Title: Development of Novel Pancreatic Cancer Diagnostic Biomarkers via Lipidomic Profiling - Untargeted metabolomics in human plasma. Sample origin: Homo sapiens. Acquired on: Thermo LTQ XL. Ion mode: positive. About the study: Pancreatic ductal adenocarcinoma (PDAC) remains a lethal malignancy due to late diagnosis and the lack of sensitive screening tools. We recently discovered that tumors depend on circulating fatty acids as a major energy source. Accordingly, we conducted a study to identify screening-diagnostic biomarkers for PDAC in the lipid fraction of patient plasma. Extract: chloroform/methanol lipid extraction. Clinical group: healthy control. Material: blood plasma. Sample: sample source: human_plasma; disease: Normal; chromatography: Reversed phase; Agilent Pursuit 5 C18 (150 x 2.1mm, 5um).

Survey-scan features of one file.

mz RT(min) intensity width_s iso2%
353.264 4.62 7.9e5 2 -
284.293 4.63 1.1e7 3 -
413.264 4.63 8.1e6 6 -
149.022 4.65 1.1e6 3 -
391.282 4.66 2.2e7 5 -
332.291 4.69 1.5e7 3 -
473.316 4.69 1.5e6 2 -
310.309 4.70 2.6e7 4 -
371.314 4.70 6.4e6 4 -
381.296 4.70 3.3e6 4 -
359.314 4.71 1.1e6 2 -
376.340 4.71 1.8e6 3 -
312.324 4.73 2.9e6 3 -
256.262 4.75 2.6e7 4 -
104.114 4.75 4.2e5 21 -
284.293 4.77 4.2e5 3 -
336.324 4.81 2.5e6 4 -
199.168 4.82 3.0e5 12 -
311.304 4.83 2.5e6 4 -
388.340 4.85 2.5e5 2 -
324.325 4.92 6.9e5 4 -
135.101 4.92 5.3e5 21 -
325.309 4.92 4.2e5 7 -
230.247 4.92 2.7e5 7 -
371.313 4.93 2.9e5 2 -
326.340 4.96 2.2e5 2 -
298.309 5.01 1.5e7 4 -
270.278 5.01 5.8e6 4 -
320.291 5.01 2.5e6 3 -
281.171 5.01 6.4e5 12 -
419.313 5.01 5.4e5 10 -
195.035 5.01 4.6e5 21 -
260.192 5.01 4.1e5 20 -
157.083 5.01 3.2e5 11 -
282.278 5.04 6.3e5 3 -
312.325 5.09 1.2e6 5 -
360.322 5.11 1.2e7 7 -
697.655 5.12 1.1e6 6 -
338.340 5.13 3.8e7 6 2
675.673 5.13 2.6e6 4 -
435.358 5.15 1.5e7 5 -
457.339 5.15 2.5e6 6 -
323.233 5.15 1.3e6 5 -
98.983 5.15 7.4e5 3 -
340.355 5.22 4.2e6 4 -
362.337 5.23 2.2e6 3 -
379.316 5.24 9.1e5 3 -
284.293 5.26 3.3e7 5 -
424.340 5.27 6.9e5 7 -
195.035 5.27 4.1e5 59 -
260.192 5.27 3.6e5 33 -
368.387 5.28 5.0e5 3 -
104.114 5.28 3.6e5 61 -
391.282 5.28 3.5e5 22 -
673.525 5.32 2.5e5 2 -
298.309 5.33 1.7e6 5 -
281.171 5.35 5.1e5 34 -
370.330 5.40 1.7e5 4 -
230.246 5.43 1.6e5 4 -
135.101 5.46 5.4e5 59 -
199.168 5.46 2.0e5 10 -
149.116 5.46 1.9e5 12 -
209.051 5.47 4.0e5 60 -
244.262 5.47 2.2e5 10 -
467.536 5.47 2.2e5 9 -
276.216 5.47 1.7e5 5 -
372.291 5.50 5.9e5 11 -
308.293 5.51 8.0e5 4 -
466.532 5.51 6.3e5 23 -
185.116 5.51 2.0e5 6 -
279.158 5.52 1.8e5 12 -
298.309 5.53 6.6e5 4 -
429.370 5.57 1.3e6 5 -
312.325 5.57 5.0e5 5 -
396.418 5.61 1.2e6 5 -
340.355 5.62 2.4e6 4 -
362.337 5.62 3.7e5 3 -
531.405 5.63 7.9e5 4 -
326.340 5.65 2.9e5 2 -
366.371 5.66 1.5e6 4 -
675.540 5.71 1.6e6 6 -
199.168 5.75 1.5e5 6 -
322.309 5.76 2.1e5 3 -
701.556 5.81 1.5e6 7 -
312.324 5.82 2.6e5 5 -
396.418 5.84 4.3e5 5 -
442.351 5.91 4.7e5 5 -
185.098 5.91 2.0e5 5 -
391.282 5.91 1.6e5 4 -
410.434 5.91 1.4e5 2 -
149.116 5.93 1.9e5 34 -
730.535 5.96 3.0e5 5 -
689.555 5.98 5.3e5 6 -
83.046 5.98 1.9e5 35 -
199.168 5.98 1.6e5 27 -
185.098 6.01 2.0e5 11 -
143.045 6.01 1.5e5 23 -
756.550 6.05 2.8e5 6 -
780.550 6.12 3.2e5 5 -
424.449 6.19 4.1e5 6 -
782.567 6.20 3.9e5 6 -
680.477 6.25 1.2e5 3 -
663.450 6.26 6.1e5 6 -
354.371 6.27 1.0e5 2 -
703.571 6.27 2.3e6 6 9
806.565 6.35 4.7e5 7 14
729.587 6.41 1.2e5 4 -
732.551 6.41 1.0e5 5 -
143.045 6.43 7.3e4 3 -
149.116 6.46 7.1e4 13 -
782.567 6.46 7.7e5 6 12
115.238 6.52 1.4e5 2 -
759.569 6.54 5.0e5 10 -
758.566 6.59 1.1e6 10 -
242.283 6.72 4.4e5 16 -
185.092 6.73 2.2e5 10 -
195.035 6.73 2.1e5 11 -
281.171 6.73 1.2e5 3 -
143.045 6.73 1.4e5 10 -
379.352 6.74 1.5e6 7 -
83.046 6.74 1.3e5 11 -
429.370 6.74 1.3e5 3 -
784.581 6.85 1.5e6 4 -
792.586 6.85 2.8e5 3 -
810.596 6.88 4.2e5 6 -
369.349 6.89 9.2e5 4 -
452.480 6.89 6.4e5 9 -
742.570 6.90 9.7e5 5 -
61.064 6.91 3.1e6 10 -
768.587 6.93 1.2e6 4 -
772.581 6.93 5.2e5 4 -
426.355 6.95 4.3e5 6 -
281.171 6.95 3.5e5 6 -
260.192 6.95 1.9e5 7 -
258.278 6.96 1.3e6 11 -
794.601 6.96 3.5e5 3 -
734.565 7.00 1.3e5 4 -
731.602 7.01 3.7e5 6 -
834.597 7.03 1.6e5 5 -
760.582 7.12 7.8e5 7 11
810.596 7.23 3.8e5 7 -
281.171 7.25 1.1e5 7 -
786.596 7.36 7.4e5 12 13
258.278 7.50 1.5e6 9 -
185.092 7.53 3.5e5 24 -
149.116 7.53 1.2e5 9 -
83.046 7.55 2.7e5 30 -
115.014 7.56 1.2e5 3 -
812.613 7.60 3.0e5 11 -
480.511 7.72 1.2e6 7 -
636.552 7.74 2.2e5 4 -
281.171 7.75 5.8e5 16 -
391.282 7.75 1.9e5 9 -
157.082 7.76 2.8e5 28 -
104.114 7.83 2.0e5 94 -
149.116 7.83 1.4e5 11 -
759.633 7.90 4.2e5 8 -
785.649 7.94 1.9e5 18 -
788.612 8.00 3.1e5 7 -
421.399 8.00 1.9e5 4 -
100.998 8.01 1.6e5 5 -
185.092 8.02 5.7e5 8 -
115.014 8.02 1.8e5 8 -
157.060 8.02 1.5e5 5 -
157.078 8.07 1.8e5 4 -
811.665 8.14 2.9e5 12 -
812.668 8.17 1.6e5 8 -
83.046 8.22 2.3e5 34 -
313.272 8.31 1.6e5 6 -
157.082 8.33 3.1e5 36 -
612.553 8.34 2.0e5 4 -
258.278 8.34 9.0e5 44 -
279.157 8.37 1.7e5 10 -
638.568 8.40 1.7e5 6 -
773.650 8.43 3.1e5 10 -
149.116 8.46 1.3e5 4 -
260.192 8.55 3.4e5 47 -
391.282 8.55 3.0e5 42 -
135.101 8.56 4.4e5 52 -
195.035 8.56 3.6e5 400 -
279.157 8.56 1.8e5 7 -
647.455 8.56 6.6e5 8 -
799.665 8.62 5.0e5 8 -
508.542 8.72 1.4e6 10 -
281.171 8.83 1.0e6 19 -
272.293 8.83 3.7e5 25 -
466.496 8.83 3.2e5 7 -
171.098 8.83 1.7e5 7 -
104.114 8.84 1.7e5 22 -
276.215 8.87 1.5e5 4 -
787.665 8.98 3.4e5 13 -
814.684 9.01 2.0e5 12 -
813.681 9.03 4.1e5 24 -
157.065 9.07 2.0e5 7 -
143.045 9.16 6.7e5 25 -
157.061 9.16 3.1e5 17 -
100.998 9.19 2.3e5 22 -
115.014 9.21 2.9e5 24 -
171.098 9.21 2.0e5 30 -
463.445 9.36 5.3e5 10 -
272.293 9.37 1.8e5 12 -
282.174 9.44 1.6e5 10 -
391.282 9.50 2.6e5 51 -
276.215 9.50 2.0e5 14 -
279.158 9.50 1.5e5 9 -
221.046 9.54 1.6e5 4 -
688.599 9.55 1.7e5 7 -
801.680 9.64 3.6e5 11 -
802.683 9.66 1.8e5 5 -
100.998 9.70 2.6e5 13 -
157.061 9.72 2.7e5 13 -
282.174 9.84 1.7e5 6 -
276.215 9.88 1.8e5 8 -
260.192 9.93 3.0e5 70 -
536.573 10.03 6.3e5 12 -
270.314 10.17 2.4e6 24 -
494.527 10.18 5.5e5 5 -
171.098 10.35 2.1e5 10 -
815.696 10.48 3.1e5 9 -
286.309 10.61 5.0e6 45 -
494.564 10.61 8.3e5 38 -
650.642 10.68 3.0e5 7 -
672.623 10.71 2.7e5 6 -
495.567 10.72 2.9e5 19 -
157.061 10.88 2.4e5 3 -
157.061 11.15 2.7e5 13 -
100.998 11.30 2.2e5 6 -
282.174 11.31 2.0e5 3 -
209.051 11.38 9.0e5 493 -
258.278 11.38 6.7e5 105 -
100.998 11.45 2.1e5 6 -
260.192 11.55 3.0e5 229 -
100.998 11.60 2.2e5 7 -
157.061 11.65 2.6e5 38 -
391.282 11.70 2.1e5 6 -
100.998 11.74 2.3e5 10 -
391.282 11.82 2.1e5 3 -
158.963 11.86 3.1e5 98 -
522.558 11.95 6.7e5 12 -
544.540 11.96 3.2e5 7 -
100.998 12.08 2.2e5 15 -
391.282 12.08 2.1e5 7 -
157.061 12.18 2.6e5 14 -
391.282 12.21 2.0e5 6 -
287.312 12.22 2.4e5 27 -
391.282 12.34 2.0e5 3 -
282.173 12.36 1.8e5 5 -
157.061 12.53 2.4e5 51 -
367.334 12.54 3.3e5 13 -
369.349 12.64 1.9e5 3 -
391.282 12.82 2.2e5 15 -
282.174 12.83 2.0e5 30 -
282.174 13.11 1.9e5 5 -
690.616 13.15 3.1e5 34 -
695.570 13.27 2.5e5 28 -
157.061 13.28 2.3e5 8 -
282.174 13.52 2.3e5 10 -
369.350 13.82 6.2e5 36 -
157.061 13.82 2.7e5 35 -
282.174 13.90 2.6e5 32 -
645.556 14.07 3.1e5 25 -
533.524 14.24 1.3e6 15 -
550.590 14.24 4.2e5 13 -
260.192 14.25 2.4e5 5 -
410.470 14.37 3.1e5 14 -
353.265 14.53 2.4e5 17 -
391.282 14.55 2.1e5 4 -
226.950 14.59 6.6e5 121 -
260.192 14.59 2.8e5 20 -
413.265 14.62 2.1e5 5 -
671.571 14.74 4.1e5 77 -
282.174 14.74 2.8e5 37 -
666.616 14.92 2.8e5 68 -
369.349 15.14 7.4e5 40 -
195.035 15.49 2.1e5 41 -
282.174 15.73 2.6e5 98 -
260.192 15.95 2.1e5 18 -
185.092 15.98 1.2e6 257 -
100.998 15.99 3.4e5 217 -
260.192 16.50 2.2e5 24 -
260.192 16.75 2.1e5 10 -
881.755 16.80 2.0e5 2 -
309.202 16.92 1.9e5 4 -
171.098 16.98 3.0e5 415 -
115.014 17.04 4.0e5 410 -
522.594 17.07 3.9e5 45 -
143.045 17.10 8.5e5 257 -
157.061 17.10 3.8e5 198 -
195.035 17.31 6.0e5 19 -
438.501 17.31 3.5e5 18 -
171.098 17.55 4.3e5 8 -
83.046 17.56 4.5e6 16 -
90.976 17.56 3.1e6 14 -
362.924 17.56 7.5e5 14 -
226.950 17.56 4.4e6 15 -
158.963 17.56 3.5e6 15 -
157.082 17.56 1.1e6 33 -
294.937 17.56 9.3e5 15 -
135.101 17.73 6.9e5 25 -
220.933 17.73 5.7e5 5 -
152.946 17.74 6.2e5 4 -
145.016 17.78 1.6e7 7 -
177.042 17.78 1.7e6 7 -
274.974 17.78 1.7e6 6 -
163.027 17.78 9.9e5 4 -
84.959 17.78 7.3e5 3 -
205.074 17.81 1.8e7 7 -
189.096 17.81 1.0e7 6 14
191.022 17.81 2.8e6 8 -
129.039 17.81 2.2e6 6 -
161.065 17.81 1.8e6 6 -
258.996 17.81 9.7e5 3 -
152.946 17.89 4.6e5 26 -
185.116 18.04 3.8e5 8 -
121.121 18.29 3.5e7 62 -
103.111 18.29 1.7e7 61 -
152.946 18.52 3.1e5 8 -
121.121 19.10 3.5e7 10 -
152.946 19.22 4.3e5 30 -
